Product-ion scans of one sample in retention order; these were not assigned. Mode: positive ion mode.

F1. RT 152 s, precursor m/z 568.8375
84.0807: 4; 86.0962: 5; 115.0868: 5; 129.1021: 8; 133.0608: 4; 183.1492: 2; 197.1289: 4; 198.1240: 7; 213.0871: 8; 226.1187: 24; 227.1201: 3; 228.1694: 3; 230.1134: 100; 231.1164: 11; 329.1813: 3; 339.2027: 8; 468.2450: 7

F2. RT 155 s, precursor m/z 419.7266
86.0957: 5; 116.0707: 3; 120.0802: 9; 127.0858: 9; 133.0594: 8; 155.0808: 22; 156.0858: 2; 183.1494: 11; 213.0863: 14; 217.1336: 23; 218.1357: 3; 230.1133: 100; 231.1176: 10; 240.1727: 3; 245.1286: 13; 252.1347: 11; 302.1506: 3; 337.2236: 34; 338.2265: 6; 365.2193: 25; 366.2224: 7; 399.2034: 13; 400.2043: 3

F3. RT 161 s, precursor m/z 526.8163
86.0962: 3; 120.0805: 7; 127.0866: 29; 155.0816: 23; 229.1548: 100; 230.1581: 7; 274.1558: 3; 284.1403: 3; 302.1505: 10; 376.2234: 8; 399.2031: 3; 441.7645: 4

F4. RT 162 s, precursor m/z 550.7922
86.0958: 2; 120.0808: 4; 127.0861: 5; 133.0606: 4; 136.0755: 21; 137.0787: 2; 155.0813: 14; 183.1497: 8; 213.0877: 8; 217.1337: 12; 230.1140: 100; 231.1163: 10; 235.1449: 16; 236.1481: 2; 240.1710: 2; 245.1288: 8; 252.1348: 3; 263.1392: 9; 337.2239: 11; 360.1928: 4; 365.2184: 17; 366.2214: 3; 399.2031: 3

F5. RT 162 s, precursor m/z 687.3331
86.0956: 4; 120.0806: 14; 157.0972: 9; 167.0816: 11; 171.0757: 7; 183.1486: 3; 184.1073: 4; 185.0915: 10; 189.0876: 8; 195.0749: 3; 207.1133: 10; 212.1032: 17; 217.0825: 22; 218.0910: 7; 229.1551: 100; 230.1575: 13; 235.1077: 6; 288.1194: 12; 309.1458: 7; 314.1495: 3; 331.1768: 5; 343.1995: 6; 423.2226: 3; 440.2524: 35; 441.2534: 7; 516.2153: 4; 534.2201: 10; 535.2639: 8; 535.7655: 4; 601.2588: 3; 619.2736: 3; 647.3040: 6; 678.8192: 5; 679.3178: 3; 684.3729: 7; 685.3729: 6

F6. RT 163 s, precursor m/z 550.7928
86.0961: 3; 116.0707: 3; 120.0800: 6; 127.0867: 5; 133.0607: 4; 136.0753: 30; 137.0772: 3; 155.0818: 18; 183.1499: 10; 213.0863: 9; 217.1335: 14; 218.1366: 3; 230.1138: 100; 231.1165: 10; 235.1440: 16; 236.1472: 3; 240.1712: 3; 245.1290: 9; 252.1342: 4; 263.1385: 9; 337.2241: 12; 360.1933: 4; 365.2182: 18; 366.2218: 4; 399.2036: 3

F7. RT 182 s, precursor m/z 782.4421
86.0951: 4; 120.0802: 14; 156.0830: 4; 183.1130: 5; 195.1139: 8; 213.0878: 3; 215.1428: 5; 217.1342: 10; 218.1399: 3; 223.1444: 3; 229.1564: 5; 244.1285: 6; 245.1308: 6; 263.1429: 6; 278.1858: 6; 279.1729: 8; 314.1892: 8; 339.2060: 3; 360.1931: 7; 376.2258: 13; 407.2360: 5; 416.1816: 4; 473.2754: 100; 474.2798: 26; 475.2757: 4; 515.2520: 8; 516.2523: 4; 572.3437: 8; 583.3244: 5; 623.3527: 3; 651.3232: 4; 651.3518: 5; 652.3551: 4; 778.4368: 4; 779.4471: 6; 782.4443: 4

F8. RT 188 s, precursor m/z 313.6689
86.0944: 17; 87.1002: 4; 97.0713: 4; 116.0706: 94; 132.0512: 3; 133.0372: 6; 137.0972: 3; 142.0790: 4; 147.0312: 4; 147.0822: 4; 149.0947: 4; 154.1614: 4; 160.0508: 31; 165.1243: 5; 173.0215: 5; 178.0606: 100; 179.0640: 13; 179.1437: 3; 183.1444: 8; 184.1507: 4; 186.0966: 13; 188.0452: 18; 198.1340: 4; 206.0567: 51; 207.0611: 7; 217.0747: 4; 231.0872: 8; 255.1218: 5; 263.2643: 5; 268.1427: 4; 270.0792: 4; 273.1358: 97; 274.1372: 12; 277.2143: 10; 301.1300: 72; 302.1291: 19

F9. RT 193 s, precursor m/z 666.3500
165.0696: 12; 180.0988: 69; 181.1054: 35; 182.1179: 22; 209.1309: 17; 223.1763: 17; 225.0457: 12; 225.1220: 12; 229.1556: 36; 246.1114: 14; 251.1772: 72; 276.1436: 12; 279.1722: 100; 280.1662: 14; 293.1275: 14; 300.2463: 12; 307.1666: 58; 308.1723: 14; 313.1251: 12; 326.2103: 21; 344.1296: 13; 350.0862: 12; 360.1834: 22; 372.1539: 12; 379.0286: 12; 404.2165: 27; 405.2284: 13; 428.1921: 12; 437.2310: 23; 473.2937: 12; 546.2042: 12; 574.2777: 12; 584.9252: 12; 602.2084: 12; 650.3237: 17; 666.3407: 32

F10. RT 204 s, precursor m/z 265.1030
85.0395: 8; 87.0923: 11; 109.1047: 10; 115.0360: 7; 126.0609: 7; 129.1013: 7; 161.9745: 7; 179.1033: 7; 192.0589: 7; 207.1393: 5; 208.0562: 7; 265.1023: 100

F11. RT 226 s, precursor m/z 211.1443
86.0976: 34; 114.0924: 10; 121.0970: 10; 132.0016: 8; 133.0804: 8; 137.0805: 7; 147.1198: 9; 153.1082: 7; 155.1622: 5; 158.9926: 9; 160.9080: 11; 165.0899: 7; 189.0653: 11; 193.1572: 15; 211.1458: 100

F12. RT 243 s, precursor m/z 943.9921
212.0700: 6; 235.0444: 5; 266.8708: 9; 272.1379: 10; 272.8701: 10; 292.9785: 7; 309.1112: 6; 313.2061: 6; 318.8861: 7; 355.8582: 6; 394.2155: 6; 410.0522: 6; 417.0764: 7; 420.0387: 9; 433.0377: 7; 433.8108: 10; 436.1258: 7; 438.9178: 6; 487.2829: 10; 579.6840: 6; 586.8336: 8; 595.0217: 6; 629.3275: 6; 658.8878: 6; 662.9563: 7; 683.7658: 7; 686.8504: 7; 779.3260: 10; 798.4426: 7; 840.8090: 6; 894.7183: 7; 895.8438: 7; 899.0297: 7; 916.8896: 9; 941.2669: 6; 943.9966: 100

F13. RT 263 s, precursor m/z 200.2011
74.9296: 8; 97.0990: 8; 100.0762: 7; 109.1016: 11; 111.0456: 5; 116.9951: 8; 123.0673: 7; 127.0521: 10; 134.0574: 7; 137.1318: 11; 146.9566: 7; 147.9911: 7; 158.0037: 8; 158.1305: 7; 176.9864: 17; 177.9578: 11; 177.9859: 7; 178.9949: 7; 200.2027: 100

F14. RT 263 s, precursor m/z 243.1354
120.0765: 8; 172.1130: 10; 177.9824: 11; 185.0728: 5; 201.2081: 9; 230.0227: 8; 243.1355: 100

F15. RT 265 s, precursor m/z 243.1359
74.9320: 6; 99.0444: 8; 130.9830: 11; 154.0682: 6; 155.1408: 5; 180.0185: 8; 184.0648: 4; 226.2064: 6; 243.1377: 100

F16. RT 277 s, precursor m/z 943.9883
131.0034: 9; 159.0091: 8; 195.1531: 9; 243.1231: 6; 251.0342: 8; 261.0840: 5; 263.0142: 7; 263.0679: 8; 274.8974: 5; 275.0598: 6; 278.9753: 6; 312.0083: 8; 337.0439: 6; 339.9048: 7; 353.0331: 10; 356.2447: 6; 398.8031: 7; 471.0130: 5; 484.4010: 9; 485.2545: 5; 540.7881: 6; 565.6807: 11; 616.8578: 6; 619.1247: 5; 627.0428: 8; 663.0038: 12; 695.0297: 7; 743.6025: 7; 800.0178: 10; 829.5992: 5; 856.5193: 6; 894.9749: 5; 898.2199: 7; 903.0456: 7; 940.4478: 7; 943.9929: 100

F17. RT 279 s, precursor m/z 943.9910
157.0107: 11; 181.0952: 13; 238.1206: 14; 260.8638: 12; 278.0098: 13; 284.9166: 12; 293.8282: 9; 299.0108: 9; 320.3568: 11; 373.8341: 8; 378.0877: 11; 394.4723: 11; 423.9936: 12; 466.9146: 10; 474.1024: 9; 530.9235: 13; 545.8855: 8; 591.0886: 8; 611.6721: 8; 630.3289: 15; 649.7825: 9; 669.9899: 8; 680.6537: 14; 688.8882: 8; 739.2485: 10; 745.8474: 17; 786.4846: 11; 830.9540: 8; 843.3318: 10; 868.0595: 8; 893.9587: 12; 906.9416: 13; 919.9658: 12; 922.0169: 10; 938.6907: 16; 943.9919: 100

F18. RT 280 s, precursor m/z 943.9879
86.0960: 9; 139.0122: 7; 173.0380: 7; 176.0073: 7; 196.1049: 11; 201.0338: 7; 312.8154: 8; 317.1949: 7; 326.9644: 8; 328.9541: 7; 338.0117: 6; 343.1342: 6; 349.0865: 6; 351.0634: 6; 383.2102: 9; 401.9167: 7; 462.8721: 10; 500.6796: 8; 548.2316: 12; 549.0025: 7; 597.0798: 7; 663.7250: 7; 688.3394: 7; 710.9728: 8; 735.4100: 8; 756.3868: 6; 769.8732: 6; 785.2682: 9; 805.5329: 8; 820.9973: 9; 836.2309: 7; 897.0371: 10; 922.0026: 10; 922.1399: 7; 932.6152: 7; 943.9896: 100

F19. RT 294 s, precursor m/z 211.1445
80.9511: 11; 84.9605: 16; 86.0986: 9; 99.9900: 7; 111.0819: 14; 147.1199: 8; 151.0753: 9; 176.0010: 10; 183.1516: 10; 189.1128: 14; 211.1458: 100

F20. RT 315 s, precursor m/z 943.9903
99.9880: 9; 168.0297: 9; 169.1380: 11; 206.9405: 10; 236.9752: 8; 243.1977: 6; 249.0969: 10; 250.8844: 8; 262.9615: 6; 280.0510: 10; 299.1362: 8; 324.7826: 8; 331.1722: 6; 369.9640: 10; 397.8770: 7; 457.9205: 7; 543.3841: 8; 585.3235: 9; 611.6522: 7; 660.7438: 6; 717.7919: 10; 746.0106: 11; 747.4909: 10; 759.0312: 13; 761.1890: 10; 762.7537: 10; 791.6102: 8; 799.8800: 8; 806.4054: 6; 857.0000: 6; 887.0295: 7; 902.9683: 7; 922.4216: 9; 923.2336: 10; 938.0490: 12; 943.9942: 100

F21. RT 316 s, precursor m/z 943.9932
168.0409: 9; 193.0879: 7; 199.1280: 13; 215.0319: 7; 235.9697: 10; 263.1226: 9; 298.8849: 9; 328.7963: 7; 337.0157: 20; 374.9684: 12; 438.9845: 7; 446.8898: 13; 478.9724: 7; 499.9200: 13; 563.7242: 8; 570.9312: 8; 618.7375: 7; 622.9457: 8; 672.9774: 7; 718.9197: 8; 721.0286: 8; 725.5843: 9; 731.7714: 12; 751.6085: 8; 755.7856: 7; 765.8135: 12; 795.2651: 8; 805.8282: 8; 824.7740: 10; 828.4025: 10; 846.9984: 7; 889.4246: 11; 921.6316: 13; 923.0097: 10; 932.1200: 8; 943.9868: 100

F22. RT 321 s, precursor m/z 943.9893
116.0412: 5; 116.0699: 8; 155.0605: 5; 164.9305: 6; 209.9348: 4; 224.0390: 5; 366.9036: 4; 393.6985: 6; 424.2137: 5; 449.4873: 5; 462.7712: 4; 465.9622: 4; 476.6920: 4; 485.8607: 4; 510.8824: 4; 524.1954: 6; 565.0666: 5; 569.2457: 4; 584.9769: 6; 588.6891: 6; 630.8287: 4; 639.8413: 5; 687.8283: 5; 692.7055: 5; 709.7616: 3; 721.1081: 6; 773.9799: 4; 807.2694: 4; 825.2589: 5; 881.4603: 5; 895.6739: 7; 895.8481: 4; 926.3531: 4; 940.9213: 5; 941.0076: 4; 943.9865: 100

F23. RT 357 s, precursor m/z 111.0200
83.0599: 9; 87.0030: 48; 88.0043: 79; 88.9989: 8; 93.0012: 18; 96.0135: 8; 97.0096: 100; 98.0060: 17; 99.8805: 8; 100.0131: 9; 109.0215: 10; 111.0231: 7

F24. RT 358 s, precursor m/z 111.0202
76.0189: 8; 78.9993: 15; 79.0098: 14; 87.0019: 29; 88.0054: 74; 89.0029: 28; 90.9403: 6; 96.0091: 37; 97.0089: 100; 98.0100: 15; 99.0095: 12; 99.9478: 5; 100.0109: 13; 101.0110: 7; 106.0123: 28; 107.0113: 7; 107.8648: 4

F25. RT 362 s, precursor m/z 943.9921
82.9432: 8; 115.0298: 8; 125.0309: 8; 140.9052: 11; 179.0090: 8; 243.1214: 8; 264.8604: 6; 301.2081: 7; 302.7961: 13; 335.9536: 7; 347.9117: 8; 461.0541: 8; 493.9654: 9; 503.1042: 9; 515.8325: 8; 523.7253: 7; 525.1306: 12; 527.8664: 7; 540.2081: 11; 564.8608: 7; 568.8453: 7; 611.8060: 7; 612.0309: 10; 612.8533: 7; 615.7423: 8; 631.7487: 7; 634.8122: 6; 670.9479: 9; 687.7543: 9; 725.8314: 11; 757.9730: 6; 765.9033: 8; 789.0189: 8; 826.0107: 8; 910.1066: 8; 943.9968: 100

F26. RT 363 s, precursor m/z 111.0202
74.9362: 7; 78.9997: 7; 87.0053: 15; 88.0062: 42; 95.9770: 5; 96.0085: 24; 96.1264: 5; 97.0092: 100; 98.0085: 10; 99.0199: 10; 100.0130: 18; 106.0153: 47; 107.0122: 21

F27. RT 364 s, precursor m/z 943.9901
96.9213: 6; 123.0740: 5; 198.1028: 5; 219.1107: 6; 239.0559: 4; 245.1115: 7; 354.2968: 6; 369.1133: 4; 379.9389: 4; 386.8693: 5; 388.4214: 4; 389.0367: 8; 442.3127: 5; 463.8439: 6; 480.0019: 5; 486.8222: 6; 498.6786: 5; 502.7952: 5; 512.7475: 5; 526.2900: 4; 565.7588: 5; 575.8648: 8; 613.8929: 5; 642.6482: 5; 704.6254: 8; 712.4760: 8; 745.3356: 5; 760.2596: 6; 762.6213: 5; 774.7800: 5; 813.1518: 5; 875.9182: 5; 893.7804: 5; 901.7933: 5; 939.3607: 6; 943.9996: 100

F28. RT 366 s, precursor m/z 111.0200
79.0025: 11; 87.0042: 15; 88.0048: 95; 89.0010: 8; 96.0088: 11; 97.0095: 100; 98.0077: 33; 99.0068: 6; 100.0143: 6; 106.0137: 24; 109.0209: 6

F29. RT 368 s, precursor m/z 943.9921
107.9645: 5; 115.0240: 7; 205.0917: 5; 223.9686: 4; 246.8518: 5; 275.0804: 5; 281.8005: 5; 295.9611: 4; 311.1758: 6; 323.8032: 5; 324.7557: 6; 326.9490: 4; 381.0934: 6; 383.2283: 5; 396.0862: 5; 540.7411: 4; 553.8224: 4; 565.6606: 5; 596.8744: 5; 628.2490: 5; 668.9878: 5; 682.6548: 4; 725.5667: 5; 763.7567: 5; 796.8671: 4; 799.0422: 4; 800.8341: 4; 802.7902: 7; 829.5047: 4; 841.0414: 6; 847.9223: 4; 852.6045: 4; 856.8188: 6; 894.9237: 4; 898.9711: 5; 943.9921: 100

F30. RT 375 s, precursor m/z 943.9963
87.0406: 12; 175.1464: 9; 194.0177: 7; 201.0083: 9; 239.0761: 8; 267.1223: 9; 289.8992: 10; 292.2586: 9; 297.0618: 6; 306.8253: 7; 317.8833: 7; 319.9121: 6; 320.7891: 9; 348.9720: 9; 383.0130: 7; 439.7792: 12; 476.8025: 7; 493.7854: 7; 540.7698: 7; 611.6411: 7; 619.8258: 7; 640.7101: 10; 645.0781: 7; 670.5968: 7; 709.6568: 6; 731.7955: 7; 749.5812: 7; 764.9637: 7; 775.9649: 13; 778.9045: 7; 787.1595: 12; 825.6941: 11; 841.5148: 7; 904.7227: 6; 927.4183: 7; 943.9881: 100

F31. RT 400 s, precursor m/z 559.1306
137.0737: 3; 153.1383: 4; 174.8907: 6; 180.9452: 4; 193.9968: 3; 209.9046: 6; 210.0284: 3; 211.0108: 4; 213.8438: 3; 225.0393: 4; 225.0714: 7; 227.0450: 6; 238.0253: 4; 239.0897: 5; 267.9962: 4; 276.9822: 4; 281.0568: 4; 282.0522: 5; 286.0023: 6; 287.0149: 3; 299.0793: 5; 300.0545: 4; 301.0501: 3; 320.9588: 4; 326.9952: 6; 336.1237: 3; 385.7441: 3; 393.8533: 7; 395.8895: 6; 410.8860: 4; 431.1743: 4; 453.9995: 5; 509.9863: 6; 513.3226: 4; 519.9977: 4; 559.1318: 100

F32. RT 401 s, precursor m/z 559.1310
190.9070: 4; 194.9164: 3; 223.0521: 4; 225.0428: 7; 225.0681: 3; 227.0533: 4; 234.1257: 3; 260.8841: 3; 269.9957: 3; 271.8493: 5; 291.1294: 4; 299.8560: 5; 329.2256: 6; 330.8698: 2; 357.0762: 4; 363.0208: 4; 365.1927: 3; 386.9265: 5; 413.8383: 3; 426.2512: 3; 446.7217: 4; 454.9498: 4; 481.2817: 2; 522.2114: 3; 545.0536: 4; 547.5109: 3; 559.1301: 100

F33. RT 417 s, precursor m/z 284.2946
81.0667: 13; 86.0976: 8; 111.1131: 6; 119.0468: 6; 130.0711: 9; 142.0687: 7; 143.0979: 9; 149.0953: 8; 179.1089: 9; 202.1005: 7; 204.1354: 9; 221.2323: 5; 226.1338: 7; 228.8970: 6; 233.0710: 12; 233.8939: 6; 235.8907: 9; 243.1388: 8; 244.0493: 9; 247.2432: 5; 251.9074: 6; 254.1364: 13; 257.1039: 5; 259.9020: 6; 260.9701: 10; 261.8923: 7; 262.8968: 6; 265.0241: 7; 265.1767: 11; 279.8914: 6; 284.2976: 100

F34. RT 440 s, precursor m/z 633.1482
75.0351: 4; 83.0356: 3; 129.0998: 2; 143.0146: 2; 144.0604: 4; 167.0542: 2; 209.0084: 3; 225.0544: 3; 226.0456: 2; 227.0443: 2; 253.0030: 3; 260.1332: 2; 267.8831: 2; 285.0004: 3; 287.0010: 2; 297.0852: 2; 300.0519: 2; 303.2288: 3; 305.1754: 2; 355.0609: 4; 357.0725: 2; 358.7748: 2; 372.1141: 7; 372.7299: 3; 391.9216: 2; 395.2574: 3; 417.7098: 3; 429.0810: 2; 432.0563: 3; 448.8651: 2; 529.3885: 2; 547.6891: 2; 588.9778: 2; 590.8466: 3; 618.3484: 2; 633.1497: 100

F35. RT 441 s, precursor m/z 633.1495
160.0831: 3; 185.8929: 4; 190.9144: 6; 225.0456: 4; 226.0401: 3; 258.8194: 4; 308.7844: 3; 314.1082: 4; 320.0676: 3; 339.1401: 3; 342.7791: 3; 356.0548: 4; 358.0731: 3; 360.7364: 4; 373.0818: 4; 373.1071: 3; 373.2281: 3; 398.9076: 4; 405.1750: 3; 424.7330: 3; 430.9553: 3; 440.0504: 2; 465.3403: 2; 475.6523: 2; 491.3126: 5; 518.6243: 3; 527.2093: 2; 533.7828: 3; 545.6159: 3; 573.8843: 4; 585.0386: 3; 586.8671: 3; 620.5582: 4; 631.3998: 3; 631.4392: 5; 633.1547: 100

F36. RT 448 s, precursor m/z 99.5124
78.9997: 10; 83.0674: 7; 88.0044: 62; 88.0220: 10; 89.0069: 21; 97.0084: 100; 98.0088: 21

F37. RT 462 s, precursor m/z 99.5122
78.9996: 10; 83.9969: 8; 86.9953: 9; 88.0032: 22; 93.0031: 6; 96.0080: 9; 97.0099: 100; 98.0056: 39

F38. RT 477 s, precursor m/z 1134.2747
147.0681: 7; 167.0573: 9; 221.0847: 8; 223.0798: 6; 225.0441: 27; 226.0450: 8; 239.0946: 30; 240.0976: 14; 281.0510: 6; 282.0545: 6; 285.0130: 8; 286.0119: 8; 295.1058: 11; 299.0633: 34; 300.0629: 22; 301.0578: 9; 341.0240: 6; 343.0163: 6; 355.0690: 23; 356.0688: 33; 357.0705: 24; 358.0687: 6; 369.1258: 6; 429.0884: 29; 430.0892: 18; 431.0895: 23; 432.0880: 8; 503.1302: 6; 504.1090: 8; 505.1044: 10; 506.1116: 6; 579.1185: 11; 1130.3124: 8; 1131.3176: 13; 1132.3193: 9; 1134.2754: 100

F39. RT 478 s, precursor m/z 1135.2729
147.0651: 10; 149.0451: 6; 221.0813: 5; 222.0912: 5; 225.0452: 6; 226.0342: 3; 239.0977: 11; 240.0888: 6; 268.9771: 4; 281.0594: 4; 283.0493: 4; 285.0073: 7; 286.0067: 5; 287.0185: 6; 295.1029: 5; 299.0643: 17; 300.0639: 6; 324.9839: 4; 344.0030: 4; 355.0694: 13; 356.0724: 7; 357.0639: 9; 358.0702: 10; 429.0840: 6; 430.0882: 7; 431.0941: 7; 432.0888: 6; 504.1131: 3; 505.1093: 5; 507.0996: 4; 577.0965: 4; 1115.2823: 5; 1131.2917: 8; 1132.3031: 10; 1133.2722: 94; 1135.2692: 100

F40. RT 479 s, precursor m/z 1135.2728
167.0552: 4; 225.0441: 13; 226.0455: 4; 239.0931: 9; 240.0954: 12; 241.0960: 5; 242.0923: 4; 281.0514: 5; 283.0436: 6; 285.0068: 4; 299.0612: 18; 300.0607: 7; 301.0593: 7; 343.0149: 4; 355.0721: 19; 356.0697: 15; 357.0714: 14; 358.0708: 8; 359.0316: 10; 418.9968: 4; 429.0894: 8; 430.0852: 11; 431.0896: 11; 432.0875: 10; 503.1307: 4; 504.1042: 4; 505.1040: 6; 506.0998: 4; 577.1288: 4; 578.1149: 6; 654.1464: 4; 1115.2942: 4; 1131.3185: 12; 1132.3114: 9; 1133.2740: 98; 1135.2684: 100

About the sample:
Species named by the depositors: Homo sapiens
Instrument: maXis
Run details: method: C18 reverse phase, positive ESI, maXis Impact HD; strain: Enterococcus faecium ERV99; material: culture supernatant; setting: anaerobic; medium: tryptic soy broth; extract: SPE, 100% methanol elution
Dataset: HMP cultures full set
